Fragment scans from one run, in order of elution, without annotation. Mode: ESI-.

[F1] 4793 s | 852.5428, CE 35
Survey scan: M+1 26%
        mz          I
---------------------
  296.2061         21
  439.4349         29
  466.5036         29
  477.0732         38
  538.4903         56
  543.6838         24
  580.4343         68
  680.2888         21
  691.3204         34
  693.7087         83
  732.0454         23
  779.1723         37
  788.6417         51
  790.2322         36
  806.7374        100
  808.7513         29
  816.7990         21
  834.1055         66

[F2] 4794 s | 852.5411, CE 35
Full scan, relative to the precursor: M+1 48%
        mz          I
---------------------
  415.2305         26
  453.4302         23
  521.6781         30
  522.3079         26
  536.0960         21
  542.4440         20
  604.9631         33
  743.2768         18
  766.1944         57
  768.6139         11
  779.1447         40
  790.8160         21
  796.8375         17
  806.3616         22
  807.6918         68
  808.3925         83
  822.9040         14
  834.7293        100

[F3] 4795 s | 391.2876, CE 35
        mz          I
---------------------
  287.2247          2
  299.3511          2
  327.2440          9
  337.3069          3
  345.2170        100
  373.3071         13

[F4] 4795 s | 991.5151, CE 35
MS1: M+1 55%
        mz          I
---------------------
  476.3402        100
  552.0842          7
  581.3467          2
  605.1047          5
  621.4125          5
  631.8312          3
  737.4365          2
  783.0547          3
  881.4885          4

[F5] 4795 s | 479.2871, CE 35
        mz          I
---------------------
  279.2877         53
  280.2920         68
  281.2647        100

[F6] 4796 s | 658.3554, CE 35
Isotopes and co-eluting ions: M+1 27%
        mz          I
---------------------
  206.0902         27
  211.0761         30
  249.2130         36
  279.1434         34
  347.2291         32
  350.2240         36
  392.8252         61
  445.3253         74
  479.6505         37
  485.0613         28
  524.8647         47
  553.1031         28
  571.4087         26
  595.3943         39
  612.6799         33
  615.3061        100
  641.3457         27
  643.7955         25

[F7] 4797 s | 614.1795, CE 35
        mz          I
---------------------
  186.8863         21
  224.2223         34
  387.1283         26
  443.5261         24
  452.2327         21
  458.2992         26
  498.3704         20
  521.5280         22
  534.2188         62
  541.8907         20
  544.9153         37
  545.5196        100
  567.8380         37
  569.4824         83
  577.3995         55
  578.3701         37
  587.8389         38
  595.2169         77

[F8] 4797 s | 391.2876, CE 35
        mz          I
---------------------
  207.2129          2
  274.1102          3
  275.2495          4
  327.3770          8
  337.3008          2
  345.2128        100
  347.3575          3
  349.0798          2
  373.2061         10

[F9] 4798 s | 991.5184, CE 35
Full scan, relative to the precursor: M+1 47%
        mz          I
---------------------
  375.2888          3
  447.2849          3
  476.3830        100
  711.5239          8
  795.5012          4
  887.0441          5
  907.3290          3
  958.5543          9
  973.1821         11
  976.7075          2

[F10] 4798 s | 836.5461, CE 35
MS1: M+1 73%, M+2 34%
        mz          I
---------------------
  325.2037         23
  470.2477         15
  478.2847         24
  506.1498        100
  585.9907         30
  648.1964         46
  660.3785         40
  714.5627         47
  739.5266         40
  740.4342         63
  748.2803         14
  773.0568         37
  776.8207         19
  780.4891         26
  790.2959         53
  792.7463         25
  818.5427         50
  820.1114         19

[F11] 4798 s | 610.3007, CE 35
        mz          I
---------------------
  208.2567         21
  291.1877         27
  353.2383         38
  374.0725         38
  427.4713         20
  430.0731         34
  447.2532         26
  449.5352         31
  466.0842         43
  479.5690         43
  514.2039         30
  533.5316         23
  564.1414         27
  565.8618         43
  567.7115         29
  574.0412         43
  578.6324         75
  592.5383        100

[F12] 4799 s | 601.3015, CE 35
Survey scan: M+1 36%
        mz          I
---------------------
  187.0628          7
  235.1646          6
  265.2540          4
  275.2569         25
  293.2658        100
  329.2748          4
  331.2895          5
  359.7358          3
  370.9639          4
  380.1190          4
  393.2230         10
  485.0977          8
  533.0557          8
  555.0845         26
  556.3736          4
  563.3082         15
  564.1148          3
  583.5721         37

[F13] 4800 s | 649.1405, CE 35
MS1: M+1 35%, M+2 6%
        mz          I
---------------------
  323.2897         36
  341.1702         13
  371.2983          6
  385.1874          9
  387.4715         16
  469.4835         15
  505.1061          9
  565.0983          6
  573.0813         12
  577.7943          6
  603.1218         30
  604.5101         32
  605.6334         13
  606.3770        100
  613.5866          8
  617.2290          6
  619.9579         12
  631.1882         10

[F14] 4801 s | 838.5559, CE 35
        mz          I
---------------------
  269.1154         16
  270.1194         15
  272.0208         14
  299.3102         15
  434.3320         29
  442.9742         34
  675.0949         22
  685.4321         21
  694.4961         20
  708.3050         18
  711.2647         20
  730.8480         52
  751.0848         24
  788.3594        100
  802.2892         18
  820.6492         19
  822.5878         22
  831.6412         77

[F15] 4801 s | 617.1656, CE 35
        mz          I
---------------------
  297.2027          2
  309.2110         10
  336.9385          2
  361.1452          4
  385.3196          5
  394.3088          6
  447.4451          3
  470.3196          6
  473.3589          3
  503.2455          3
  525.2947        100
  560.9301          2
  571.1307         88
  573.2104          5
  581.0303          3
  598.4158         12
  599.3430          2
  607.9080          5

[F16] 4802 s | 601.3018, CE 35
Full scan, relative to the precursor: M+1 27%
        mz          I
---------------------
  211.0431          4
  275.3352          4
  293.3035        100
  335.3551          4
  359.3726          9
  364.0005          2
  385.0913          5
  430.3018          4
  439.2910          2
  449.5071          2
  473.5035          4
  528.2670          3
  539.3559          9
  541.4915          3
  555.3314          3
  563.0323         18
  582.9125          6
  583.7752          5

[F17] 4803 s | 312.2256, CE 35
        mz          I
---------------------
  171.0598         58
  172.1095         25
  181.1150          7
  183.0862          6
  184.1426         10
  186.1691          6
  196.9485         21
  198.1085          7
  199.1711         10
  201.1392         45
  202.1686         18
  211.1558         19
  212.2084         13
  250.2752          8
  275.2633         19
  276.2933         43
  293.2937         85
  294.2802        100

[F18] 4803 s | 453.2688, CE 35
        mz          I
---------------------
  407.3523        100
  435.1964          5

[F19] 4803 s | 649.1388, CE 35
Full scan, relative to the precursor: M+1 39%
        mz          I
---------------------
  343.2412         13
  395.2805          6
  425.3627          9
  433.2944          9
  442.3920          5
  459.7106         10
  476.3767         11
  508.5414          8
  521.5576          7
  563.4560          6
  567.3552         14
  581.6099         11
  587.9719          7
  604.1334         19
  605.1837         33
  606.3685        100
  616.9740          6
  631.6224         36

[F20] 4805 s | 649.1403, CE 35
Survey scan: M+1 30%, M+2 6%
        mz          I
---------------------
  299.2832          3
  303.3704         11
  307.2332          4
  350.2465          8
  391.4785          3
  417.2875          5
  447.4509          3
  503.1864          5
  508.2454          6
  535.2318          5
  565.0181         10
  573.2524          4
  595.5009          3
  602.5993          4
  605.3467        100
  613.2331          7
  630.3215          8
  631.5868          4

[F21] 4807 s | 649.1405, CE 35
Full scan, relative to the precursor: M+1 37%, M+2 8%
        mz          I
---------------------
  380.2883          4
  496.8713          2
  515.5023          2
  561.6765          4
  575.5405          6
  603.0643          3
  605.2886        100
  612.3233          4
  631.2042         16

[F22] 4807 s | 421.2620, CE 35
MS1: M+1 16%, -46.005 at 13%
        mz          I
---------------------
  240.8804          4
  257.1824         10
  269.3307          4
  273.0353          5
  283.2881          8
  295.2222          6
  317.2726          9
  325.3865         51
  339.2769         41
  341.2560          5
  354.9405          4
  357.3500        100
  361.7132          5
  373.1774          4
  375.0921         57
  377.2897         11
  385.2424          6
  403.3055         31

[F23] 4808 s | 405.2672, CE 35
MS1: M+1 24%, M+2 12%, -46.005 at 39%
        mz          I
---------------------
  337.2332          2
  341.3178         32
  359.1843        100
  361.4189          3
  369.0612          2
  387.3857         23

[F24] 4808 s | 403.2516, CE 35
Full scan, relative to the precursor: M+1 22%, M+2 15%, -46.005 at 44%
        mz          I
---------------------
  215.1270          4
  298.9821          5
  339.3024         81
  343.0721          9
  346.9861          2
  353.0725          4
  357.2634         86
  359.3200         11
  367.4137         11
  383.2062          3
  384.7285          6
  387.1881          4
  388.1696        100
  389.1661         15
  397.1921          3

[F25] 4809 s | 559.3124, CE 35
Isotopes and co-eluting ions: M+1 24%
        mz          I
---------------------
  253.2514          5
  277.2561         62
  329.1516          2
  473.3721          2
  480.5812          2
  513.2046        100
  523.3640          2
  541.7728          6

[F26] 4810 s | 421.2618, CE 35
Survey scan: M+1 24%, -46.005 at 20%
        mz          I
---------------------
  199.0010          5
  215.2242          4
  224.9724          3
  257.1306          6
  269.3111          6
  275.0814          8
  318.0127          3
  321.3835          3
  329.2657          9
  337.1837          3
  339.2808         33
  341.2731          7
  353.2588          3
  355.8417          3
  357.3192        100
  375.1775         24
  403.2259         17
  404.0603          3

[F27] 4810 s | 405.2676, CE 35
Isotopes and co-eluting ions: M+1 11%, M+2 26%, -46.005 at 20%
        mz          I
---------------------
  341.3696         32
  359.2954        100
  387.2521         21
  390.2174          2

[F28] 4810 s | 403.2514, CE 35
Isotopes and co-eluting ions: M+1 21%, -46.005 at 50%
        mz          I
---------------------
  148.9283          2
  263.0241          3
  302.6948          2
  303.3198          5
  332.1103          6
  339.3842        100
  357.1245         69
  359.2057          2
  369.7313          4
  385.2530         26
  388.1209         59
  389.2422         14

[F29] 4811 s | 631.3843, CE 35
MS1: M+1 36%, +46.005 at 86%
        mz          I
---------------------
  249.2089          4
  279.3173         19
  433.3276          3
  455.5185        100
  483.5646          9
  497.2819          5
  509.4990         78
  527.4727          4
  551.8763          8
  555.4869         57
  567.8528          3
  571.3932          4
  585.2386         16
  587.6033          8
  602.4141          3
  609.0379          4
  612.9623         11
  613.5746         38

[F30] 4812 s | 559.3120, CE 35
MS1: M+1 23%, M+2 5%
        mz          I
---------------------
  235.2424          2
  253.1301          5
  277.2599         97
  513.1691        100
  515.0522          3

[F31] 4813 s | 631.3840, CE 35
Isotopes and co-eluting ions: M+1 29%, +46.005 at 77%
        mz          I
---------------------
  201.0763          4
  279.2799          6
  331.0285          3
  453.4874         12
  455.4159        100
  483.5450          2
  497.3460          6
  509.4330         51
  511.4137          4
  527.5244          9
  533.3299          8
  547.1562          2
  551.4124          6
  555.5998         64
  559.3046          2
  562.9554          3
  571.4800         22
  613.4759         44

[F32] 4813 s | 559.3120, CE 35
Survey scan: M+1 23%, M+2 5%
        mz          I
---------------------
  235.2553          4
  253.1364         10
  254.1139          3
  278.3116         51
  442.0402          3
  476.3427          9
  491.8842          3
  513.4910         12
  514.1893        100
  515.4378          3
  524.4672          3
  542.6423          3

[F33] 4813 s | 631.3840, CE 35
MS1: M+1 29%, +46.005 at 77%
        mz          I
---------------------
  201.2353          4
  453.5507          5
  454.4483          7
  455.4988        100
  456.4673         47
  483.4469          3
  509.5952         45
  510.4730         16
  511.5042          3
  512.5239          3
  527.5978          6
  552.4717          3
  555.5413         55
  556.5327         32
  571.4609          8
  572.2851          3
  613.3960         38
  614.4399         23

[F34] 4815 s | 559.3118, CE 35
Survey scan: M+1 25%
        mz          I
---------------------
  253.2460          8
  253.9457          3
  277.2355         36
  278.3040         92
  476.4442          7
  513.5587         13
  514.2358        100
  524.1431          2
  526.4467          2

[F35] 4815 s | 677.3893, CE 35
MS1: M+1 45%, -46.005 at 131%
        mz          I
---------------------
  312.1960         25
  315.2957         11
  327.4050         18
  551.6078          9
  579.4651         15
  586.9927         53
  594.4335          9
  618.0074         17
  618.8661         80
  632.1065        100
  634.1805         25
  649.8381         21
  650.8537         34
  655.7330         57
  660.3088         37
  669.1629         62

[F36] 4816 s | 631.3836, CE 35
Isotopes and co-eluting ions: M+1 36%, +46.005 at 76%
        mz          I
---------------------
  201.1968          3
  279.2510          4
  453.5541          6
  455.4602        100
  456.4550         38
  483.5270          7
  509.4553         39
  510.5665         31
  511.4321          4
  527.3912          9
  528.4728          3
  551.6336          4
  555.4998         61
  556.5724         36
  571.4254          9
  596.5400          3
  613.4614         41
  614.4286         15

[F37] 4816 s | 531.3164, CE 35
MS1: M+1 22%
        mz          I
---------------------
  206.8284         48
  242.9300         17
  249.1276         18
  257.9929         34
  295.3510         16
  307.2496         23
  330.1097          8
  383.2620         10
  435.0674          9
  449.0972         10
  451.6654         12
  457.3062         55
  485.2734         34
  487.5729         23
  496.2618        100
  503.4236          9
  513.5768         15
  514.2947         27

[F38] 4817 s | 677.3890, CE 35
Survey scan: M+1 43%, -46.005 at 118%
        mz          I
---------------------
  382.0250         19
  402.1955         27
  454.3799         72
  456.4526         46
  497.2603         56
  561.1960         21
  576.2876         40
  614.2955         60
  617.8978         18
  622.8502         25
  632.4669        100
  635.1262         18
  640.5079         39
  642.1860         17
  656.9263         13
  660.2960         57

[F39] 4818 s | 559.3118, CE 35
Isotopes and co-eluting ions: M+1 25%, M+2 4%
        mz          I
---------------------
  277.2895         36
  278.2930         26
  279.3252         20
  513.1111          4
  515.1392        100
  533.3785          2

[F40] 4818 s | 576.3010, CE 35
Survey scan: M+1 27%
        mz          I
---------------------
  244.9105         13
  252.9727         13
  320.1240         14
  359.3135          9
  429.3679          5
  480.4445          9
  484.7502          6
  530.3312        100
  532.3386         81
  554.4270          6
  558.0934         21
  558.7661         32

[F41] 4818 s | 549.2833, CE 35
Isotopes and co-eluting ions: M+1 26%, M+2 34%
        mz          I
---------------------
  229.0013          5
  263.2125          3
  277.2759         10
  299.0063         12
  306.3309        100
  309.1681         11
  321.1970         12
  391.4622         29
  395.3768          7
  473.1935          7
  481.2563         18
  490.4456         26
  494.1905         11
  503.1902         19
  505.2128         25
  518.1823          5
  520.9638          6
  522.0288         14

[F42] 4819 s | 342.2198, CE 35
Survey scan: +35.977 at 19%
        mz          I
---------------------
  134.9351         16
  174.0451          5
  178.9427          3
  179.9618          5
  189.1059         10
  242.1473         12
  257.1533         19
  258.1653        100
  296.0851          3
  323.3401          9
  324.3141         10

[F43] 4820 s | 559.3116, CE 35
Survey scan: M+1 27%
        mz          I
---------------------
  253.2079          5
  255.1839          3
  277.1555         19
  278.2021         24
  279.3459         32
  329.4073          2
  337.9967          2
  477.4313          2
  513.2466          7
  514.5335         21
  515.2496        100
  517.4158          2
  525.2516          3
  543.6380          4

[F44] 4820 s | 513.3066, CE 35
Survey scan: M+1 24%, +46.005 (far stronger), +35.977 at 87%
        mz          I
---------------------
  145.1510          3
  163.1445          5
  253.2532          4
  277.3190        100
  323.2740          3
  349.0394          3
  467.3752          9
  469.1657          8
  478.1931          4

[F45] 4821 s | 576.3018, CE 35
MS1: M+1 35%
        mz          I
---------------------
  226.1277         63
  255.2090         33
  256.2983         97
  299.2510         15
  340.2015         29
  410.1239         21
  411.8918         16
  423.2015         27
  478.7692         17
  491.9421        100
  502.4402         11
  507.8630         23
  522.3163         63
  530.2386         12
  532.1579         19
  538.1146         27
  557.7245          9

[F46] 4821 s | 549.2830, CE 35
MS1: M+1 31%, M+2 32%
        mz          I
---------------------
  255.2652         29
  259.2342         30
  305.9704         75
  417.4205         75
  446.8466         53
  460.9674         27
  465.3225         61
  473.1499         38
  475.1386         29
  504.3863         41
  505.3839         28
  521.7794         65
  529.6542         61
  530.3606         69
  531.4297        100
  533.1201         24
  534.2925         20
  545.3655         28

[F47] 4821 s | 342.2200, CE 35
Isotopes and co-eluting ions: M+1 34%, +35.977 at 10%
        mz          I
---------------------
  135.0079         15
  174.0632          6
  179.1194          2
  189.0446          9
  192.9715          3
  242.1506          9
  255.1607          2
  257.1667         19
  258.1597        100
  296.2030          2
  298.1829          4
  323.3876          4
  324.2708         14

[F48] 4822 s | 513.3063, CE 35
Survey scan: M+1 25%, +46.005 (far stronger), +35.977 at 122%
        mz          I
---------------------
  161.1927          4
  163.1650         13
  253.2179          3
  277.3434        100
  293.2236          6
  349.1240         14
  353.0974          4
  400.3429          5
  427.1944          3
  431.4620          3
  439.4904          4
  441.3592          5
  451.5173          4
  453.2187          3
  467.2155          5
  469.4084          3
  470.5692          3
  495.2117         17

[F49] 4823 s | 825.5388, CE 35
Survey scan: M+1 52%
        mz          I
---------------------
  432.1729         23
  444.7551         21
  519.2961         30
  527.2888         28
  587.4799        100
  633.0407         54
  663.3304         21
  668.0012         22
  727.3709         54
  729.6550         37
  768.0735         17
  777.4325         21
  779.2279         60
  779.9976         78
  781.4538         52
  794.6976         14
  797.0333         17
  807.5211         78

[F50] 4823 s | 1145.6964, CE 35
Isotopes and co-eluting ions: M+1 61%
        mz          I
---------------------
  417.2385         37
  872.6431         31
  943.7089         21
 1027.4257         19
 1049.7877          8
 1060.5376         13
 1109.4120        100

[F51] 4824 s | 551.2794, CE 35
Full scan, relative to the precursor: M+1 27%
        mz          I
---------------------
  257.0681         20
  277.3125         29
  306.1194         12
  383.1997         10
  411.3467         35
  443.2337         15
  453.1125         23
  455.3110         86
  467.0190         39
  477.5316         19
  489.3487         18
  491.3020         35
  505.7708         63
  507.4630        100
  522.1779         16
  522.9677         33
  530.4457         44
  533.2882         73

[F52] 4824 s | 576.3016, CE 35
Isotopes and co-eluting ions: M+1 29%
        mz          I
---------------------
  179.2060         26
  269.2328         76
  276.2047         52
  361.0837         31
  396.2382         58
  424.2813         77
  469.4033         33
  481.4550        100
  503.5734         50
  505.7551         39
  509.3283         33
  517.5551         56
  531.5068         55
  533.1104         98
  534.7739         27
  541.1823         45
  541.9503         53
  549.9885         74

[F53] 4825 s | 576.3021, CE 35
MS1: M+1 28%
        mz          I
---------------------
  171.1937         14
  259.2068         13
  260.7986         24
  381.3386         13
  391.9241         13
  409.4509         60
  412.1414         15
  425.3223         55
  475.7531         19
  489.4257         21
  492.9581         34
  521.5115         14
  523.5667         25
  531.3094         45
  533.3654        100
  541.7897         23
  558.9219         45
  559.6329         40

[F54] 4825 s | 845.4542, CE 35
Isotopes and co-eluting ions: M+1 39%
        mz          I
---------------------
  277.2719         33
  305.0715          9
  397.3389         33
  415.1177         24
  437.0834          5
  563.2521          6
  567.3898         95
  585.2977        100
  611.2654          8
  635.0447          6
  665.6109         13
  781.2767         48
  786.1142          5
  788.7303          7
  798.8173          8
  801.1682          9
  826.6885          8
  827.4517         39

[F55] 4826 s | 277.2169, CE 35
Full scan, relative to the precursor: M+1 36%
        mz          I
---------------------
  147.0202          2
  149.8624          4
  179.0914          8
  205.0954          4
  206.9374          3
  217.1125          3
  219.0100          3
  231.1498          2
  233.2764        100
  235.2563          3
  257.1159         18
  259.2939         41

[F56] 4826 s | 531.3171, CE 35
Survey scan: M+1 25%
        mz          I
---------------------
  207.1606         66
  271.0412         12
  313.0706         11
  369.1206          8
  381.1720         33
  383.2802         14
  391.1772         10
  439.3450         37
  457.4457          8
  485.0023         62
  487.4907         17
  495.4185         16
  496.1227        100
  496.7256         17
  511.4375         30
  513.3311         47
  514.5329         36
  516.8326          9

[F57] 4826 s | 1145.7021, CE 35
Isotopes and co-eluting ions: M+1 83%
        mz          I
---------------------
  545.1851         13
  793.2693         20
  835.1228         34
  850.7360         13
  872.6339         29
  917.6423         26
  991.7219         16
 1099.4485         50
 1109.9589        100

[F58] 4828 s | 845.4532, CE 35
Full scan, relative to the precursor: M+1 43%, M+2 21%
        mz          I
---------------------
  277.3220         11
  287.0880          4
  397.2279         34
  405.4260          5
  415.2202         12
  514.3198         15
  515.4541          6
  567.3752         66
  585.2800        100
  611.3189          8
  665.4522         25
  683.5113          4
  749.6791          4
  781.1033         38
  799.8593          7
  800.8093          4
  826.7802          4
  827.5920         16

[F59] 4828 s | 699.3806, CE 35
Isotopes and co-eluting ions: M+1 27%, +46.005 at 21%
        mz          I
---------------------
  218.9679          5
  277.2215          5
  344.1793          6
  396.9749         10
  475.4465          5
  485.3729          7
  537.3451          3
  631.4385         99
  653.2631        100
  655.2053          5
  681.0703          9
  681.8788          2
  685.5473          6

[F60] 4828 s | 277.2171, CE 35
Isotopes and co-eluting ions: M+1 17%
        mz          I
---------------------
   80.9109          9
  101.0457         14
  123.0156         18
  130.0056          5
  154.0836          8
  160.8224         13
  163.0491          5
  166.9821          9
  179.1854         77
  191.1373          7
  206.0812          5
  208.8492         14
  214.9955          5
  235.2349         26
  241.1208         10
  245.2636         30
  249.1765         14
  257.2800        100

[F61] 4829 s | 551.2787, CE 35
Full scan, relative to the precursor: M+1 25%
        mz          I
---------------------
  206.9544         46
  254.1770          7
  308.1262         47
  349.1896         45
  367.2908         17
  368.8481         23
  390.3008         13
  460.8412         16
  469.4322          8
  490.3478         25
  493.3875         18
  514.9641        100
  515.7149         42
  519.1165         17
  532.5082         56
  533.7602         15

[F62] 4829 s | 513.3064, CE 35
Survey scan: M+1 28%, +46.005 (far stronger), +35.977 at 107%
        mz          I
---------------------
  164.1480         15
  212.0403         11
  222.0967         15
  244.1153          8
  278.3344        100
  287.9207          4
  357.0070         15
  362.1288          7
  364.7029         16
  397.1260          8
  454.2014         11
  468.0458         18
  470.0707          7
  476.3215          7
  478.4614         20
  496.3144         21

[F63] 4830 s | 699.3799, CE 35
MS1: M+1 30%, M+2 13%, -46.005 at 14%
        mz          I
---------------------
  387.0518          3
  415.0006          2
  631.4637         24
  633.3368          3
  653.2877        100

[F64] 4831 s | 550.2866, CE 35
        mz          I
---------------------
  177.8201          9
  219.8611         29
  238.9881         14
  340.7673         20
  386.3894         35
  454.2737        100
  460.0891         31
  476.4899          9
  478.5302         14
  505.7206         58
  506.5108         44
  514.3116         55
  520.3968         31
  532.6170         13
  533.7785         17
  548.0554         14

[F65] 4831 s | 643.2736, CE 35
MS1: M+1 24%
        mz          I
---------------------
  200.9872         75
  407.3097         41
  411.8767         19
  426.9841         17
  470.4881         21
  505.4759         29
  545.1401         43
  547.5287         74
  551.3445         32
  558.9333         22
  564.1387         38
  579.4529         78
  595.5102         32
  597.5472         59
  599.4164         39
  605.7090         49
  625.5563        100
  626.8104         28

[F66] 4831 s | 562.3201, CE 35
        mz          I
---------------------
  269.1619        100
  278.3423         29
  279.2039          9
  280.1771         11
  364.9785          2
  413.0498          8
  431.1370          8
  443.1927          5
  476.4755          3
  501.6001          5
  502.2519         21
  514.1882          4
  515.1676          6
  516.2034         50
  518.4058          3
  530.3842          5
  544.6703          5
  557.0461          2

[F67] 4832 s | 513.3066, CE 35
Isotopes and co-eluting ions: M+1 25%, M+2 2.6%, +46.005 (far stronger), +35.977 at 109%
        mz          I
---------------------
  163.0843         25
  253.2748         13
  272.0475         17
  277.0701         51
  278.0865        100
  330.1380         14
  349.2933         35
  350.1690         25
  367.1541         16
  382.3412         22
  438.1174         36
  441.3643         92
  451.9512         38
  468.3831         35
  469.9003         20
  470.5105         22
  495.8773         29
  496.5049         97

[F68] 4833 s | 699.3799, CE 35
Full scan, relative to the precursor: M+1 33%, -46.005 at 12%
        mz          I
---------------------
  278.3463          4
  327.3229          2
  397.4845          4
  398.2664          2
  423.3394          3
  507.5100          2
  573.4352          5
  579.3079          4
  631.6785         20
  632.6773         27
  653.3369         29
  654.2631        100
  664.3631          3
  681.5183          4
  686.0081          2

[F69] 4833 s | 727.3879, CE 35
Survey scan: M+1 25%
        mz          I
---------------------
  241.1653         78
  325.3741         35
  353.0900         51
  411.2739         24
  445.3151         25
  521.1122         30
  554.6022         56
  575.6691         38
  577.2483         30
  628.7532         32
  640.8653         33
  641.8267         30
  642.9200         37
  663.5104         79
  680.3824         64
  681.5057        100
  708.6104         26
  709.5464         35

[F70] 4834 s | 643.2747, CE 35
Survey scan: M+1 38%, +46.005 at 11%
        mz          I
---------------------
  313.1721         31
  323.1287         41
  330.8254         63
  472.4197         24
  476.4555         42
  496.3270         33
  513.5009         25
  516.4750         26
  519.3934         35
  545.2892         51
  596.5073         21
  597.3542        100
  599.3478         28
  605.4507         30
  610.4199         38
  611.0908         28
  625.3832         56
  631.3910         43

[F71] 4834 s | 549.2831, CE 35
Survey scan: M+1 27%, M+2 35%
        mz          I
---------------------
  219.8987        100
  260.1875         51
  317.1611         21
  365.7991         14
  391.1734         33
  444.2726         11
  454.3857         12
  476.5649          9
  499.0193         18
  506.6147         88
  507.5881         81
  514.0801         86
  518.2958         16
  521.5769         12
  531.4691         74
  532.5720         55

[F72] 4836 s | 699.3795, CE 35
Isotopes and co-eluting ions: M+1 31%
        mz          I
---------------------
  290.9802          3
  397.1262          4
  566.4095          4
  631.3705          4
  632.4659          8
  653.4090         26
  654.2488        100
  662.1554          3

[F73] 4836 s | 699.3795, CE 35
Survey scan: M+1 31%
        mz          I
---------------------
  306.1147          7
  308.2267          2
  349.2451          3
  399.2397          6
  415.1060          9
  445.3669          7
  468.3719          3
  535.7433          3
  581.5329          3
  632.2879         11
  633.4280          3
  641.5434          4
  653.6894          8
  654.3060          7
  655.4145        100
  657.3507          8
  672.9078          3
  686.0139          7

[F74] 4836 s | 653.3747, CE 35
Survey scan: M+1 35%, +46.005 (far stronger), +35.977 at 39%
        mz          I
---------------------
  235.0744          5
  287.1609          5
  305.1542          6
  397.2214        100
  415.2563         35
  621.0010          3
  635.3959          5

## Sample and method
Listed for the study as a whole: Petroselinum crispum, blank sample
Acquired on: LTQ-FT (Thermo Fisher Scientific)
Run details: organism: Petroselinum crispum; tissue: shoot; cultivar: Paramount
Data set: LC-MS analysis of parsley
